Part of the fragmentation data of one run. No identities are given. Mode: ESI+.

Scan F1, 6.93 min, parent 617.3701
320.2553 : 100%; 617.3680 : 69%; 321.2586 : 25%; 540.0076 : 5%; 322.2614 : 4%; 558.0184 : 4%; 477.9834 : 3%; 133.0845 : 3%; 407.1980 : 3%; 363.1743 : 2%; 102.0701 : 2%; 475.9944 : 2%; 413.9726 : 2%

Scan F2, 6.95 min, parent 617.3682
320.2555 : 100%; 617.3668 : 96%; 321.2589 : 24%; 540.0057 : 15%; 614.6940 : 9%; 558.0128 : 7%; 477.9884 : 6%; 614.3770 : 6%; 290.9269 : 5%; 331.9529 : 5%; 397.2045 : 5%; 393.9710 : 4%; 322.2575 : 4%; 475.9868 : 4%

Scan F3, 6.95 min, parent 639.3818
639.3798 : 100%; 637.3972 : 9%; 177.1122 : 8%; 247.2070 : 7%; 447.6605 : 7%; 343.2130 : 6%; 451.2303 : 6%; 321.2499 : 6%; 337.2026 : 6%; 119.0883 : 6%; 320.2515 : 5%; 458.3165 : 5%; 86.0968 : 5%; 337.1071 : 5%

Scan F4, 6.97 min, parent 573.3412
573.3418 : 100%; 513.2243 : 7%; 571.3406 : 7%; 320.2542 : 7%; 570.8440 : 6%; 515.2443 : 6%; 570.3505 : 6%; 265.1286 : 5%; 385.8571 : 5%; 160.0792 : 5%; 343.2263 : 5%; 557.9346 : 5%; 121.0630 : 5%; 540.2874 : 5%

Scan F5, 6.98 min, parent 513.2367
513.2342 : 100%; 242.9924 : 17%; 337.2037 : 16%; 365.1884 : 16%; 511.2411 : 15%; 511.4738 : 12%; 129.1068 : 12%; 135.0970 : 11%; 199.0287 : 11%; 310.1879 : 11%; 495.2307 : 10%; 145.0449 : 10%; 277.0943 : 10%; 395.3527 : 10%

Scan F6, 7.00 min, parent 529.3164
529.3140 : 100%; 526.8047 : 12%; 363.1891 : 11%; 223.0546 : 11%; 526.3093 : 10%; 89.0620 : 9%; 86.0931 : 9%; 473.2473 : 9%; 123.1221 : 9%; 197.1318 : 8%; 443.2929 : 8%; 133.0920 : 8%; 527.3189 : 8%; 323.1768 : 8%

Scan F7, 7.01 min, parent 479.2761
291.1915 : 100%; 479.2758 : 89%; 477.2601 : 47%; 189.0915 : 29%; 190.0926 : 24%; 343.2156 : 19%; 289.2632 : 18%; 199.0455 : 18%; 327.2874 : 18%; 217.0755 : 18%; 476.2452 : 18%; 388.3483 : 16%; 91.0541 : 16%; 301.9354 : 15%

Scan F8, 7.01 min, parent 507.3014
507.3022 : 100%; 504.3595 : 18%; 505.3111 : 14%; 397.2272 : 13%; 239.0465 : 12%; 225.1267 : 11%; 387.6670 : 11%; 376.1991 : 10%; 363.1664 : 10%; 315.1827 : 10%; 496.2583 : 10%; 441.4156 : 10%; 309.6628 : 10%; 261.9274 : 10%

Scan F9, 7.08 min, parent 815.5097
815.5098 : 100%; 477.2615 : 4%; 813.4518 : 3%; 89.0641 : 3%; 230.1065 : 3%; 357.8669 : 2%; 625.3235 : 2%; 312.2636 : 2%; 706.3884 : 2%; 812.4893 : 2%; 339.1575 : 2%; 365.1458 : 2%; 519.9057 : 2%; 383.1865 : 2%

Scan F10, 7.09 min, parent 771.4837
771.4835 : 100%; 477.2585 : 3%; 335.1268 : 2%; 481.2922 : 2%; 769.4349 : 2%; 661.7030 : 2%; 450.8370 : 2%; 557.2820 : 2%; 589.5236 : 2%; 609.8024 : 2%; 682.3149 : 2%; 451.1326 : 2%; 741.3422 : 2%; 354.2172 : 2%

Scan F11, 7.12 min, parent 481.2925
481.2902 : 100%; 331.2242 : 12%; 257.1396 : 10%; 415.1919 : 7%; 479.2944 : 7%; 195.1078 : 7%; 369.2296 : 6%; 239.1357 : 6%; 291.0068 : 6%; 212.1610 : 6%; 275.1488 : 6%; 250.9014 : 6%; 240.9183 : 6%; 256.1810 : 6%

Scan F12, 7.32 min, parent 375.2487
375.2515 : 100%; 163.0136 : 15%; 357.2243 : 14%; 249.1069 : 13%; 88.0407 : 12%; 293.1132 : 12%; 331.2155 : 12%; 313.2017 : 12%; 177.1355 : 12%; 84.0834 : 11%; 288.9792 : 11%; 128.1478 : 11%; 296.1363 : 11%; 133.0668 : 10%

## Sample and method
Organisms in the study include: Staphylococcus aureus, Staphylococcus haemolyticus, Acinetobacter pittii, Pantoea conspicua
Instrument: maXis
Method: C18 reversed phase, positive mode, maXis Impact
Extract: 50% methanol
Dataset: Metabolome vs Metagenome Project
Keywords: Bacteria, ISS
